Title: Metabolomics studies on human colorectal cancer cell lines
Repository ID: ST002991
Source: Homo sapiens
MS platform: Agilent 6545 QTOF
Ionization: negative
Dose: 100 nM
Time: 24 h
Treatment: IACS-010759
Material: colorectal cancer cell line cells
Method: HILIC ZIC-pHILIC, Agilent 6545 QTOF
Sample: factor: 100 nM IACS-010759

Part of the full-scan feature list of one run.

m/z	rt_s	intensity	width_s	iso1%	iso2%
257.139	432	1.2e4	4	-	-
173.061	432	1.2e4	5	-	-
189.076	432	1.2e4	4	-	-
435.106	459	1.3e4	20	-	-
133.992	462	1.3e4	20	-	-
177.022	463	1.0e4	20	-	-
435.105	468	1.3e4	9	26	-
168.066	474	1.0e4	19	-	-
252.015	506	1.4e4	220	20	-
187.061	519	1.7e4	31	18	-
435.106	528	1.4e4	3	-	-
435.084	537	2.9e4	220	-	-
435.105	539	1.5e4	18	-	-
435.107	555	1.4e4	8	29	-
352.098	555	1.0e4	14	-	-
437.214	562	2.1e4	22	25	-
86.000	562	1.7e4	560	-	-
218.103	562	2.6e5	32	10	-
218.120	562	1.3e5	32	11	-
146.082	562	1.2e4	28	-	-
128.021	564	2.1e4	225	-	-
281.099	564	2.0e4	32	-	-
322.077	564	2.2e4	32	17	-
322.098	565	1.1e4	36	-	-
435.106	569	1.4e4	18	29	-
352.076	571	2.1e4	245	-	-
352.098	574	9.9e3	17	-	-
417.096	576	1.6e4	41	-	-
164.002	581	1.3e4	30	-	-
82.966	582	1.1e4	22	-	-
82.954	585	2.0e4	24	-	-
130.051	594	1.6e4	27	-	-
166.018	604	1.3e5	28	-	-
166.034	606	6.9e4	28	6	-
181.050	609	1.9e4	26	14	-
190.072	609	1.8e4	30	12	-
417.096	614	1.5e4	44	-	-
196.028	621	1.3e4	24	-	-
435.106	622	1.2e4	9	-	-
435.106	646	1.0e4	15	-	-
160.077	646	1.6e4	26	-	-
160.061	649	3.2e4	26	10	-
187.042	658	1.9e5	19	-	-
187.057	658	9.5e4	19	-	-
186.046	658	4.9e4	21	-	-
186.062	658	2.4e4	18	-	-
115.021	658	1.7e4	22	-	-
270.976	659	1.5e4	26	20	-
89.025	660	1.7e5	26	-	-
89.036	660	8.9e4	25	-	-
417.096	660	1.5e4	10	-	-
288.986	660	1.0e4	27	-	-
351.132	662	1.2e4	20	-	-
164.072	662	1.4e5	24	12	-
164.087	662	7.2e4	23	-	-
188.046	664	1.5e4	23	-	-
417.096	667	1.4e4	53	-	-
146.045	671	3.5e4	22	-	-
146.061	671	2.0e4	20	-	-
61.989	687	3.0e4	70	-	-
61.998	687	1.8e4	70	-	-
249.992	695	8.4e4	5	-	-
217.083	702	5.3e4	22	-	-
217.100	702	2.6e4	22	-	-
213.013	709	9.9e3	26	-	-
130.100	711	6.1e4	22	-	-
130.087	712	1.3e5	22	-	-
279.059	712	2.8e4	21	-	-
279.079	712	1.3e4	21	-	-
128.035	712	1.2e6	22	-	-
128.053	712	3.5e5	7	-	-
136.107	713	2.9e4	22	-	-
136.121	714	1.5e4	23	-	-
150.017	714	1.0e4	30	11	-
129.039	715	5.7e4	24	15	-
129.052	716	2.8e4	24	-	-
111.020	716	1.4e4	26	-	-
155.010	716	1.4e4	28	-	-
131.009	721	1.4e4	25	-	-
302.000	725	2.7e4	31	-	-
302.020	725	1.3e4	30	-	-
417.096	726	1.4e4	7	28	-
126.905	727	1.9e4	763	-	-
126.919	731	1.0e4	548	-	-
187.072	739	2.2e4	19	-	-
128.021	740	1.2e4	200	-	-
187.090	740	1.2e4	19	21	-
192.033	747	3.8e4	22	-	-
130.100	748	6.5e4	23	-	-
192.049	749	1.9e4	19	-	-
130.087	750	1.3e5	22	8	-
74.035	750	1.6e4	21	-	-
116.035	750	4.3e4	22	-	-
74.025	750	3.5e4	21	3	-
147.049	750	3.3e4	22	-	-
98.025	751	2.4e4	22	-	-
116.048	752	2.1e4	22	8	-
72.046	752	1.2e4	19	-	-
146.045	752	7.5e5	17	-	-
146.061	752	2.9e5	22	6	1
84.046	752	1.7e4	22	-	-
104.035	752	1.2e4	22	-	-
417.096	754	1.3e4	23	-	-
98.037	755	1.2e4	22	-	-
320.010	756	1.5e4	26	-	-
124.991	767	1.5e4	22	-	-
157.065	772	1.2e4	33	-	-
322.009	774	1.0e4	20	22	-
148.044	775	5.6e4	21	-	-
148.059	777	2.7e4	22	-	-
157.050	777	2.7e4	36	-	-
127.091	778	1.3e4	21	-	-
171.081	779	7.2e4	20	10	-
171.066	780	1.5e5	20	-	-
203.082	781	3.1e4	26	-	-
127.076	781	2.5e4	21	11	-
203.100	781	1.6e4	26	-	-
172.070	782	1.5e4	21	-	-
417.095	784	1.3e4	14	-	-
151.026	793	2.1e4	22	-	-
151.041	793	1.1e4	23	-	-
179.035	810	4.8e4	24	-	-
179.051	810	2.5e4	24	13	-
135.045	813	1.4e4	26	14	-
352.098	826	1.0e4	41	24	-
417.096	833	1.1e4	11	-	-
159.066	836	1.1e4	25	10	-
116.072	843	9.0e4	22	8	-
149.045	843	1.5e4	21	-	-
122.099	844	1.2e4	21	-	-
116.085	846	4.4e4	23	-	-
122.085	846	2.5e4	21	-	-
417.096	854	1.1e4	18	-	-
212.023	855	1.2e4	20	-	-
114.069	864	2.7e4	20	8	-
114.056	866	5.3e4	20	7	-
417.095	873	1.2e4	10	30	-
111.020	876	1.1e4	24	-	-
135.030	877	6.9e5	18	-	-
287.052	877	1.9e4	22	-	-
239.003	877	3.0e4	23	-	-
308.994	877	1.3e4	23	16	12
239.022	878	1.7e4	24	-	-
334.991	879	1.5e4	23	20	10
135.044	880	2.5e5	22	5	-
136.033	880	2.6e4	22	-	-
129.034	880	1.6e4	27	-	-
85.029	881	1.6e4	31	11	-
129.019	882	3.2e4	28	-	-
316.981	883	1.3e4	23	-	-
151.061	886	1.1e4	23	-	-
180.082	890	6.6e4	22	10	-
167.021	890	1.1e4	20	-	-
180.066	892	1.3e5	22	11	-
115.016	895	2.7e4	29	7	-
245.062	895	2.6e4	17	-	-
354.031	895	2.2e4	20	20	-
71.014	895	1.8e4	30	-	-
417.096	895	1.2e4	14	-	-
354.053	895	1.1e4	21	-	-
115.004	896	5.6e4	30	6	-
245.043	896	5.1e4	16	-	-
352.098	904	9.9e3	37	-	-
154.947	913	4.6e4	45	-	-
163.025	914	1.2e4	23	-	-
173.958	915	1.3e4	43	-	-
417.095	915	1.2e4	33	-	-
352.097	916	1.1e4	14	-	-
154.962	917	2.4e4	43	-	-
313.930	918	1.1e4	38	-	-
352.076	919	2.2e4	47	-	-
172.958	920	1.2e5	43	-	-
172.973	920	5.5e4	45	12	-
165.055	921	4.4e4	16	-	-
165.040	921	9.1e4	17	-	-
127.026	922	1.1e4	25	-	-
215.049	934	4.6e4	19	-	-
217.029	935	3.3e4	18	8	-
215.032	936	9.6e4	18	-	-
179.055	936	1.3e4	21	-	-
308.097	938	2.7e4	23	-	-
308.118	940	1.2e4	23	-	-
210.949	941	3.5e4	34	-	-
210.931	942	6.5e4	34	-	-
232.924	942	6.4e4	55	-	-
435.083	942	1.5e4	57	-	-
258.921	942	1.3e4	58	-	-
287.910	942	1.1e4	39	-	-
956.971	943	1.9e4	30	-	-
92.928	943	1.1e4	20	-	-
208.934	944	1.6e5	35	-	-
170.833	944	1.7e4	39	-	-
80.917	944	1.4e4	26	-	-
289.068	944	1.2e4	20	-	-
233.924	944	1.0e4	55	-	-
957.966	945	3.2e4	32	21	-
955.969	946	9.5e4	30	-	-
208.950	946	7.9e4	34	11	-
286.931	946	2.9e4	39	-	-
209.934	946	1.7e4	33	-	-
288.927	946	1.4e4	40	15	14
286.911	946	5.9e4	41	-	-
78.919	947	1.2e4	26	-	-
288.908	948	2.7e4	41	-	-
417.095	948	1.2e4	15	-	-
168.836	950	1.2e4	38	-	-
172.830	951	1.5e4	38	-	-
348.868	951	1.2e4	36	-	-
232.943	953	3.1e4	55	-	-
291.065	953	1.8e4	20	-	-
225.083	955	2.0e4	18	-	-
225.065	955	3.7e4	19	-	-
195.050	955	2.9e4	24	-	-
346.871	955	1.5e4	35	-	-
217.066	955	1.0e4	16	-	-
223.068	956	1.0e5	18	-	-
223.086	956	5.1e4	18	-	-
217.047	956	2.1e4	39	10	-
195.067	960	1.3e4	24	-	-
540.052	963	1.6e4	19	21	-
662.100	965	1.8e4	19	33	-
187.108	965	1.8e4	22	-	-
187.091	965	3.5e4	22	-	-
87.045	968	1.1e4	18	10	-
249.027	970	4.4e5	258	-	-
417.095	971	1.1e4	20	-	-
172.973	974	7.9e4	21	-	-
292.890	974	1.4e4	16	-	-
313.930	974	1.3e4	19	-	-
172.958	974	1.6e5	22	-	-
136.951	974	9.9e3	23	-	-
154.962	975	3.6e4	20	-	-
136.937	975	2.1e4	22	-	-
154.947	976	7.0e4	20	-	-
218.066	976	1.7e4	24	-	-
173.957	977	1.7e4	23	-	-
174.957	977	1.4e4	20	-	-
171.007	977	1.2e4	19	-	-
292.015	982	2.9e4	14	17	11
292.036	982	1.5e4	15	-	-
122.033	983	1.0e4	19	-	-
215.032	984	2.7e4	37	9	34
121.043	984	5.4e4	18	9	-
118.051	985	3.4e5	26	-	-
165.035	985	1.1e5	19	-	-
560.872	985	2.2e4	70	-	-
215.050	985	1.3e4	36	12	-
165.019	986	2.1e5	19	9	2
118.064	986	1.7e5	26	-	-
298.115	986	1.3e5	20	12	3
61.989	986	4.5e4	48	-	-
337.904	986	1.6e4	64	-	-
173.045	986	1.4e4	24	-	-
74.035	986	1.2e4	27	-	-
560.899	986	1.0e4	14	-	-
121.029	987	1.0e5	20	-	-
74.025	987	2.7e4	22	-	-
61.999	988	2.4e4	49	-	-
562.872	991	9.9e3	68	-	-
188.072	992	4.3e4	16	13	-
417.094	992	1.3e4	18	-	-
231.061	993	3.5e4	15	14	4
231.080	993	1.9e4	14	14	-
657.122	994	1.6e4	16	28	18
188.056	994	9.1e4	16	9	-
161.045	994	3.8e4	26	10	-
679.104	994	1.5e4	20	29	17
366.108	994	1.1e4	42	-	-
635.141	995	2.9e4	14	-	-
361.006	995	1.4e4	24	-	-
328.057	996	4.3e4	23	-	-
328.078	996	2.3e4	22	-	-
161.061	996	1.8e4	28	-	-
228.098	996	1.0e4	17	-	-
613.159	997	2.1e4	13	30	15
261.072	997	1.8e4	15	-	-
143.046	997	1.8e4	20	-	-
306.075	997	2.7e6	18	9	4
306.118	997	3.9e5	9	-	-
307.098	997	1.3e5	18	-	-
367.105	997	4.0e4	43	15	-
367.127	997	2.1e4	44	-	-
272.087	998	5.7e4	18	13	-
288.065	998	1.1e4	18	16	-
272.107	999	2.6e4	18	-	-
283.029	999	1.2e4	35	-	-
350.039	1000	1.4e4	26	-	-
242.051	1007	1.2e4	47	-	-
89.025	1007	2.9e4	39	-	-
88.041	1007	2.3e4	22	-	-
89.037	1007	1.3e4	39	-	-
179.072	1008	2.3e4	16	-	-
88.052	1008	1.3e4	23	-	-
195.050	1009	3.4e4	16	9	-
71.014	1009	2.3e4	23	5	-
195.067	1009	1.7e4	16	12	-
101.025	1009	1.2e4	44	-	-
113.024	1009	1.8e4	45	10	-
179.056	1010	4.7e4	15	8	-
71.024	1010	1.1e4	20	-	-
78.960	1011	2.3e4	20	-	-
96.982	1011	2.1e4	20	-	-
182.058	1011	1.4e4	18	-	-
417.094	1011	1.0e4	7	-	-
244.058	1013	1.2e4	19	-	-
78.970	1014	1.3e4	18	-	-
96.971	1015	3.5e4	20	-	-
177.056	1017	1.3e4	21	14	-
177.040	1017	2.5e4	20	-	-
326.117	1017	2.4e4	4	-	-
146.046	1020	1.8e6	20	4	1
102.069	1020	7.0e4	20	6	-
147.064	1020	3.9e4	20	17	-
168.028	1022	1.1e4	20	13	-
102.056	1022	1.4e5	20	-	-
128.050	1022	4.9e4	21	8	-
146.066	1024	4.3e5	3	-	-
128.035	1024	9.4e4	22	7	-
174.040	1024	4.3e4	16	9	2
315.080	1024	1.0e4	14	-	-
326.121	1025	2.1e4	5	-	-
174.057	1025	2.1e4	16	-	-
314.095	1027	1.2e4	16	-	-
326.127	1028	2.0e4	14	-	-
325.145	1030	5.9e4	25	-	-
108.013	1030	1.6e4	25	7	-
167.044	1030	1.5e4	25	-	-
145.062	1032	1.1e6	19	-	-
325.124	1032	1.2e5	25	-	-
145.076	1033	4.3e5	22	-	-
127.051	1033	5.6e4	22	-	-
313.112	1033	1.8e4	18	-	-
127.065	1034	2.8e4	21	-	-
426.020	1035	1.4e4	18	18	-
319.026	1035	1.1e4	26	-	-
292.057	1036	2.2e4	14	-	-
125.024	1039	1.6e4	20	-	-
292.078	1039	1.1e4	14	-	-
304.089	1040	1.9e4	16	-	-
1045.005	1041	1.2e4	27	-	-
304.069	1042	3.8e4	16	-	-
79.958	1042	8.9e4	22	-	-
132.030	1043	2.0e4	20	-	-
124.007	1044	1.3e6	21	2	3
124.026	1044	3.5e5	7	-	-
79.969	1044	4.3e4	21	-	-
271.003	1044	1.8e4	18	-	-
88.041	1045	1.0e4	20	-	-
132.045	1046	9.9e3	20	-	-
375.948	1048	1.2e4	16	-	-
606.073	1053	2.5e4	20	22	-
214.048	1064	1.1e4	18	-	-
117.019	1065	2.6e4	19	8	-
117.033	1066	1.3e4	18	-	-
147.044	1066	1.2e4	20	-	-
147.030	1069	2.5e4	19	-	-
400.867	1077	1.1e4	50	-	-
228.931	1078	1.3e4	103	-	-
294.903	1080	1.3e4	104	-	-
188.939	1080	1.6e4	106	-	-
104.035	1082	8.4e4	21	-	-
104.048	1082	4.2e4	21	-	-
122.967	1083	2.3e4	89	-	-
334.895	1086	1.1e4	90	-	-
122.982	1088	1.1e4	89	-	-
145.014	1100	1.1e4	18	-	-
101.025	1101	1.7e4	18	8	-
78.960	1106	1.3e4	26	-	-
527.969	1109	1.2e4	20	19	-
506.011	1111	2.1e4	9	-	-
505.987	1111	4.1e4	19	14	5
89.037	1123	3.5e4	20	-	-
71.024	1123	2.8e4	21	-	-
236.987	1123	1.1e4	20	14	-
89.025	1124	6.8e4	19	-	-
115.004	1124	2.7e5	20	5	-
115.016	1125	1.4e5	20	5	1
249.994	1125	5.3e4	287	-	-
133.014	1126	1.8e6	20	3	1
133.034	1126	4.1e5	13	-	-
134.032	1126	3.2e4	20	-	-
71.014	1127	5.6e4	21	-	-
565.046	1135	1.0e4	21	-	-
173.957	1156	1.6e4	62	-	-
232.943	1160	2.2e4	55	-	-
136.951	1162	1.1e4	66	-	-
154.947	1165	8.5e4	64	-	-
232.924	1165	4.4e4	57	-	-
155.947	1166	1.1e4	60	-	-
172.958	1167	1.4e5	63	-	-
172.973	1168	7.0e4	62	13	-
154.962	1170	4.5e4	62	-	-
174.957	1170	1.1e4	60	-	-
136.937	1172	2.2e4	60	-	-
161.045	1179	1.9e4	22	-	-
87.009	1179	1.1e4	22	-	-
179.072	1181	1.8e5	22	7	2
179.056	1182	3.5e5	22	7	-
61.989	1183	1.0e4	42	-	-
154.062	1202	1.2e4	196	-	-
